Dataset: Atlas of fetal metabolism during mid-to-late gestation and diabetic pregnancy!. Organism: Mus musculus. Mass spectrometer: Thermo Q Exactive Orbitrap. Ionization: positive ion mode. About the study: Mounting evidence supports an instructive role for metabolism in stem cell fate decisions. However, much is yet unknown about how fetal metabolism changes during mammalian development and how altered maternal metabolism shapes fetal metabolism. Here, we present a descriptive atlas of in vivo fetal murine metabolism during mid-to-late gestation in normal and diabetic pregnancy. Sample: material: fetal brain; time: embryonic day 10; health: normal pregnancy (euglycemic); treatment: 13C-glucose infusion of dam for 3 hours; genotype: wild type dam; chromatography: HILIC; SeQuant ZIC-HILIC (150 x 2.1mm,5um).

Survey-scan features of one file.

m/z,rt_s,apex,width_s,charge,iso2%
171.172,1216,5.7e3,227,-,-
331.943,1216,5.2e3,238,-,-
225.123,1216,4.4e3,155,-,-
118.082,1216,3.6e3,184,-,-
212.060,1220,4.7e4,61,-,-
428.274,1220,4.0e3,46,-,-
313.954,1220,3.9e3,100,-,-
212.179,1224,4.3e4,54,-,-
90.111,1224,5.8e3,239,-,-
196.118,1224,4.6e3,310,-,-
355.945,1224,3.6e3,40,-,-
299.956,1227,4.6e3,148,-,-
237.001,1227,4.3e3,198,-,-
185.154,1227,4.1e3,46,-,-
171.120,1227,4.0e3,126,-,-
447.346,1227,3.8e3,71,-,-
162.998,1227,3.6e3,40,-,-
84.045,1231,4.1e3,282,-,-
171.993,1234,4.6e3,14,-,-
271.143,1234,4.3e3,25,-,-
156.990,1234,4.2e3,25,-,-
204.160,1234,3.9e3,75,-,-
164.128,1234,3.9e3,93,-,-
226.097,1234,3.6e3,57,-,-
212.012,1238,4.7e4,86,-,-
203.006,1238,1.6e4,270,-,-
144.043,1238,5.7e3,304,-,-
179.010,1238,4.4e3,176,-,-
538.838,1238,4.3e3,122,-,-
171.053,1238,3.9e3,118,-,-
180.102,1238,3.8e3,118,-,-
348.978,1238,3.6e3,36,-,-
120.024,1241,1.5e4,310,-,-
212.118,1241,6.1e3,60,-,-
284.294,1245,3.9e3,86,-,-
212.131,1248,3.3e4,18,-,-
116.107,1248,4.0e3,111,-,-
212.064,1252,3.3e4,32,-,-
274.943,1252,1.5e4,294,-,-
133.097,1252,1.5e4,238,-,-
212.056,1252,1.3e4,32,-,-
213.016,1252,3.8e3,35,-,-
84.081,1252,3.8e3,57,-,-
180.003,1256,8.8e3,249,-,-
453.902,1256,8.4e3,233,-,-
195.983,1259,3.4e4,285,-,-
198.001,1259,3.4e4,297,-,-
300.923,1259,1.1e4,284,-,-
220.177,1259,5.4e3,307,-,-
275.978,1259,5.0e3,227,-,-
161.999,1259,3.5e3,28,-,-
76.040,1262,2.1e4,337,-,-
178.968,1262,1.4e4,274,-,-
274.959,1262,6.6e3,267,-,-
179.027,1262,6.4e3,270,-,-
153.958,1262,3.9e3,38,-,-
188.175,1266,2.0e4,106,-,-
359.921,1266,8.2e3,281,-,-
355.945,1266,4.2e3,77,-,-
151.086,1266,3.6e3,42,-,-
421.321,1266,3.2e3,46,-,-
199.996,1269,2.6e4,274,-,-
219.971,1269,9.2e3,252,-,-
263.960,1269,6.1e3,227,-,-
321.912,1269,6.1e3,267,-,-
392.286,1269,4.6e3,71,-,-
171.120,1269,3.8e3,101,-,-
352.937,1269,3.2e3,42,-,-
165.067,1273,1.7e4,306,-,-
294.025,1273,7.7e3,262,-,-
118.006,1273,5.9e3,282,-,-
284.294,1273,4.5e3,49,-,-
191.027,1273,4.5e3,151,-,-
216.159,1273,4.1e3,35,-,-
359.947,1273,4.0e3,21,-,-
127.075,1273,3.8e3,25,-,-
260.997,1277,1.2e4,238,-,-
419.914,1277,8.0e3,223,-,-
259.962,1277,7.5e3,270,-,-
217.007,1277,5.7e3,224,-,-
239.149,1277,4.7e3,68,-,-
342.169,1277,4.4e3,166,-,-
129.066,1277,4.1e3,94,-,-
296.051,1277,4.0e3,70,-,-
288.195,1277,3.9e3,88,-,-
286.201,1277,3.4e3,35,-,-
139.018,1280,1.5e5,302,-,-
197.017,1280,8.6e4,291,-,-
97.992,1280,4.8e4,291,-,-
233.967,1280,1.8e4,265,-,-
203.993,1280,1.2e4,245,-,-
218.984,1280,1.1e4,259,-,-
284.987,1280,7.0e3,180,-,-
212.985,1280,5.1e3,159,-,-
297.948,1280,4.6e3,184,-,-
169.086,1280,4.3e3,85,-,-
174.947,1280,3.9e3,45,-,-
162.998,1280,3.8e3,60,-,-
173.136,1280,3.7e3,28,-,-
206.102,1280,3.5e3,88,-,-
185.154,1280,3.4e3,21,-,-
247.983,1284,2.1e4,241,-,-
156.003,1284,1.4e4,238,-,-
341.937,1284,5.8e3,209,-,-
196.039,1284,5.1e3,166,-,-
271.090,1284,4.6e3,162,-,-
80.025,1284,3.9e3,260,-,-
161.050,1287,3.9e3,53,-,-
254.063,1287,3.5e3,57,-,-
174.001,1291,3.0e4,267,-,-
251.993,1291,4.9e3,213,-,-
447.346,1291,3.5e3,25,-,-
183.027,1294,4.3e3,84,-,-
299.956,1298,3.5e3,56,-,-
273.959,1301,5.3e4,294,-,-
212.063,1301,3.8e4,35,-,-
124.041,1301,1.3e4,306,-,-
403.937,1301,1.2e4,238,-,-
277.957,1301,1.2e4,269,-,-
180.062,1301,9.0e3,241,-,-
267.976,1301,6.0e3,263,-,-
155.982,1301,5.7e3,209,-,-
260.943,1301,4.3e3,134,-,-
118.073,1301,4.1e3,69,-,-
298.921,1301,3.4e3,28,-,-
143.070,1305,4.8e3,91,-,-
205.118,1305,3.6e3,42,-,-
137.050,1305,3.5e3,49,-,-
325.960,1308,1.0e4,238,-,-
100.025,1308,7.5e3,281,-,-
216.123,1308,3.9e3,109,-,-
415.915,1308,3.8e3,94,-,-
143.011,1308,3.8e3,56,-,-
119.040,1312,1.2e5,313,-,-
250.994,1312,4.3e4,273,-,-
216.048,1312,1.3e4,267,-,-
437.924,1312,7.9e3,245,-,-
375.924,1312,6.8e3,241,-,-
174.160,1312,5.5e3,109,-,-
335.906,1312,5.1e3,238,-,-
392.286,1312,3.9e3,66,-,-
164.067,1315,1.5e5,316,-,-
212.128,1315,4.9e4,110,-,-
173.017,1315,3.4e4,259,-,-
163.029,1315,1.9e4,314,-,-
157.028,1315,1.2e4,263,-,-
282.972,1315,9.8e3,137,-,-
212.115,1315,7.4e3,77,-,-
138.070,1315,5.6e3,260,-,-
239.149,1315,5.3e3,38,-,-
199.014,1315,4.8e3,249,-,-
360.901,1315,4.3e3,220,-,-
285.199,1315,4.3e3,202,-,-
117.091,1315,4.3e3,137,-,-
137.081,1315,4.2e3,232,-,-
100.040,1315,3.5e3,49,-,-
277.969,1315,3.1e3,35,-,-
274.993,1318,2.7e4,279,-,-
251.978,1318,2.3e4,279,-,-
95.040,1318,1.6e4,202,-,-
139.029,1318,1.3e4,188,-,-
245.019,1318,1.1e4,242,-,-
155.990,1318,7.0e3,267,-,-
113.060,1318,5.5e3,321,-,-
118.100,1318,5.2e3,63,-,-
186.036,1318,5.1e3,116,-,-
88.058,1318,4.1e3,130,-,-
201.030,1318,3.9e3,80,-,-
188.092,1318,3.8e3,73,-,-
359.947,1318,3.6e3,21,-,-
99.056,1318,3.4e3,45,-,-
145.019,1322,1.8e4,344,-,-
215.973,1322,1.6e4,274,-,-
212.073,1322,9.0e3,130,-,-
281.970,1322,7.0e3,238,-,-
164.024,1322,5.8e3,130,-,-
347.981,1322,4.9e3,151,-,-
224.075,1322,4.9e3,101,-,-
207.073,1322,4.3e3,70,-,-
175.108,1322,3.8e3,45,-,-
126.053,1322,3.6e3,31,-,-
313.983,1322,3.3e3,28,-,-
269.004,1325,1.4e4,247,-,-
337.940,1325,9.6e3,256,-,-
165.070,1325,7.0e3,296,-,-
82.014,1325,6.8e3,281,-,-
304.986,1325,5.2e3,227,-,-
198.016,1325,5.0e3,224,-,-
199.980,1329,1.1e4,245,-,-
175.990,1329,5.3e3,238,-,-
223.050,1329,5.2e3,173,-,-
161.050,1329,3.3e3,32,-,-
159.101,1329,3.3e3,28,-,-
121.019,1333,2.6e4,252,-,-
140.997,1333,2.1e4,248,-,-
162.045,1333,1.2e4,238,-,-
174.013,1333,8.4e3,213,-,-
125.019,1333,6.2e3,299,-,-
253.966,1333,5.4e3,245,-,-
112.076,1333,4.1e3,66,-,-
142.052,1336,7.4e3,289,-,-
140.021,1336,7.1e3,285,-,-
215.102,1336,5.3e3,285,-,-
101.060,1336,4.3e3,105,-,-
254.063,1336,3.8e3,21,-,-
174.076,1336,3.3e3,38,-,-
171.089,1340,4.4e3,66,-,-
206.139,1340,3.5e3,95,-,-
192.159,1340,3.1e3,28,-,-
232.118,1340,3.0e3,28,-,-
143.030,1343,8.4e3,256,-,-
188.024,1343,6.0e3,134,-,-
178.993,1343,4.8e3,180,-,-
96.024,1343,4.4e3,109,-,-
282.925,1346,6.0e3,253,-,-
139.982,1346,4.5e3,77,-,-
227.062,1346,4.3e3,116,-,-
187.108,1346,3.9e3,63,-,-
111.081,1346,3.6e3,52,-,-
199.041,1346,3.5e3,42,-,-
166.046,1350,9.9e4,310,1,14
182.023,1350,7.0e4,274,-,-
141.051,1350,6.3e4,292,-,-
239.964,1350,1.7e4,263,-,-
313.000,1350,9.9e3,180,-,-
159.008,1350,9.6e3,187,-,-
183.098,1350,7.5e3,180,-,-
124.004,1350,6.7e3,281,-,-
180.086,1350,5.9e3,285,-,-
300.201,1350,4.1e3,84,-,-
153.958,1350,4.0e3,49,-,-
289.958,1350,3.7e3,35,-,-
198.123,1350,3.6e3,21,-,-
197.009,1353,2.0e4,241,-,-
198.097,1353,1.3e4,129,-,-
182.029,1353,7.6e3,112,-,-
328.978,1353,5.0e3,169,-,-
200.932,1353,4.4e3,87,-,-
239.148,1353,4.4e3,14,-,-
149.060,1353,3.4e3,21,-,-
135.067,1357,3.0e4,189,-,-
143.048,1357,9.7e3,281,-,-
240.998,1357,9.5e3,180,-,-
116.002,1357,8.1e3,259,-,-
225.020,1357,7.4e3,176,-,-
123.040,1361,1.1e5,320,-,-
122.006,1361,5.7e4,288,1,-
137.984,1361,4.8e4,288,-,-
96.958,1361,1.8e4,281,-,-
125.038,1361,1.5e4,309,-,-
130.050,1361,1.1e4,232,-,-
223.986,1361,9.9e3,256,-,-
195.974,1361,9.4e3,270,-,-
261.945,1361,9.3e3,281,-,-
220.919,1361,8.2e3,274,-,-
180.044,1364,2.9e4,301,-,-
166.064,1364,2.5e4,298,-,-
274.056,1364,2.4e4,193,-,-
275.090,1364,2.3e4,229,-,-
291.068,1364,2.2e4,186,-,-
290.034,1364,1.8e4,168,-,-
163.033,1364,1.6e4,298,-,-
202.068,1364,1.1e4,30,-,-
212.011,1367,6.1e4,27,-,-
212.103,1367,3.7e4,100,-,-
212.111,1367,1.5e4,48,-,-
432.237,1371,1.3e5,23,1,-
415.211,1371,8.2e4,23,1,-
257.153,1371,7.3e4,276,-,-
212.014,1371,7.1e4,23,-,-
284.196,1371,4.5e4,59,-,-
258.242,1371,3.9e4,23,-,-
351.937,1371,3.9e4,27,-,-
304.248,1371,3.6e4,27,-,-
346.981,1371,3.5e4,239,-,-
339.263,1371,3.5e4,23,-,-
332.279,1371,3.2e4,23,-,-
315.252,1371,2.7e4,20,-,-
297.959,1371,2.6e4,301,-,-
212.108,1371,2.3e4,30,-,-
418.892,1371,2.1e4,27,-,-
428.275,1371,1.9e4,27,-,-
173.128,1371,1.7e4,206,-,-
394.352,1371,1.7e4,23,-,-
230.211,1371,1.7e4,20,-,-
350.326,1371,1.5e4,23,-,-
460.269,1371,1.4e4,13,-,-
294.206,1371,1.0e4,23,-,-
380.336,1371,9.9e3,17,-,-
126.053,1371,9.7e3,23,-,-
173.092,1371,9.4e3,338,-,-
232.190,1371,9.1e3,13,-,-
287.221,1371,8.9e3,17,-,-
452.393,1371,8.5e3,20,-,-
408.368,1371,8.5e3,17,-,-
268.103,1371,7.6e3,131,-,-
285.180,1371,7.0e3,48,-,-
279.159,1374,2.2e5,23,1,-
278.211,1374,1.4e5,23,1,-
149.023,1374,1.4e5,27,1,-
290.268,1374,1.3e5,23,1,-
295.237,1374,7.8e4,23,1,-
212.084,1374,6.0e4,48,-,-
122.081,1374,4.9e4,37,-,-
330.169,1374,4.4e4,27,1,-
222.149,1374,3.3e4,23,-,-
272.258,1374,3.3e4,23,-,-
449.911,1374,3.0e4,20,-,-
447.913,1374,2.9e4,16,-,-
318.300,1374,2.9e4,20,-,-
288.253,1374,2.8e4,27,-,-
430.887,1374,2.7e4,16,-,-
244.227,1374,2.7e4,23,-,-
300.289,1374,2.4e4,20,-,-
374.903,1374,2.4e4,30,-,-
375.937,1374,2.3e4,27,-,-
293.222,1374,2.3e4,23,-,-
432.884,1374,2.3e4,16,-,-
258.206,1374,2.0e4,23,-,-
353.265,1374,2.0e4,16,-,-
166.086,1374,1.9e4,27,-,-
196.080,1374,1.9e4,37,-,-
381.296,1374,1.9e4,20,-,-
378.900,1374,1.9e4,30,-,-
246.196,1374,1.8e4,20,-,-
376.341,1374,1.8e4,20,-,-
373.944,1374,1.7e4,30,-,-
445.917,1374,1.6e4,16,-,-
310.200,1374,1.6e4,23,-,-
438.378,1374,1.5e4,23,-,-
316.284,1374,1.5e4,23,-,-
316.187,1374,1.5e4,16,-,-
428.890,1374,1.4e4,16,-,-
212.052,1374,1.4e4,118,-,-
212.074,1374,1.4e4,34,-,-
348.310,1374,1.4e4,20,-,-
311.944,1374,1.3e4,23,-,-
249.185,1374,1.3e4,20,-,-
91.054,1374,1.3e4,23,-,-
318.938,1374,1.2e4,41,-,-
255.231,1374,1.2e4,27,-,-
482.404,1374,1.2e4,20,-,-
336.325,1374,1.1e4,17,-,-
265.191,1374,1.0e4,13,-,-
221.017,1374,1.0e4,30,-,-
286.274,1374,1.0e4,16,-,-
256.983,1374,1.0e4,261,-,-
223.169,1374,1.0e4,23,-,-
253.191,1374,9.6e3,13,-,-
280.983,1374,7.7e3,20,-,-
296.051,1374,7.6e3,40,-,-
238.180,1377,8.6e4,23,1,-
158.154,1377,8.0e4,23,1,-
250.050,1377,7.0e4,34,-,-
228.232,1377,5.8e4,20,-,-
200.201,1377,5.3e4,17,-,-
224.201,1377,4.7e4,20,-,-
209.069,1377,3.8e4,41,-,-
406.221,1377,3.1e4,23,-,-
186.185,1377,3.1e4,23,-,-
231.116,1377,2.6e4,30,-,-
423.248,1377,2.6e4,23,-,-
267.206,1377,2.5e4,20,-,-
200.164,1377,2.4e4,30,-,-
370.233,1377,2.2e4,30,-,-
214.180,1377,2.1e4,27,-,-
297.159,1377,2.1e4,27,-,-
330.217,1377,2.1e4,23,-,-
211.169,1377,2.0e4,23,-,-
370.981,1377,2.0e4,27,-,-
216.196,1377,1.9e4,23,-,-
251.175,1377,1.8e4,17,-,-
452.880,1377,1.8e4,23,-,-
161.096,1377,1.8e4,23,-,-
262.237,1377,1.7e4,23,-,-
545.998,1377,1.7e4,23,-,-
257.222,1377,1.6e4,23,-,-
313.189,1377,1.6e4,23,-,-
256.226,1377,1.5e4,23,-,-
680.479,1377,1.5e4,20,-,-
299.258,1377,1.4e4,20,-,-
160.133,1377,1.3e4,27,-,-
328.201,1377,1.3e4,20,-,-
236.164,1377,1.2e4,16,-,-
201.185,1377,1.1e4,27,-,-
388.211,1377,1.1e4,20,-,-
336.180,1377,1.1e4,27,-,-
241.216,1377,1.1e4,13,-,-
283.263,1377,9.7e3,13,-,-
264.195,1377,9.7e3,13,-,-
242.211,1377,9.7e3,13,-,-
315.149,1377,9.7e3,16,-,-
270.279,1377,9.1e3,17,-,-
242.175,1377,8.0e3,20,-,-
270.242,1377,6.5e3,13,-,-
135.080,1377,6.2e3,183,-,-
237.196,1381,2.0e5,23,1,-
400.243,1381,1.8e5,30,1,-
249.196,1381,1.2e5,20,1,-
117.070,1381,9.0e4,27,1,-
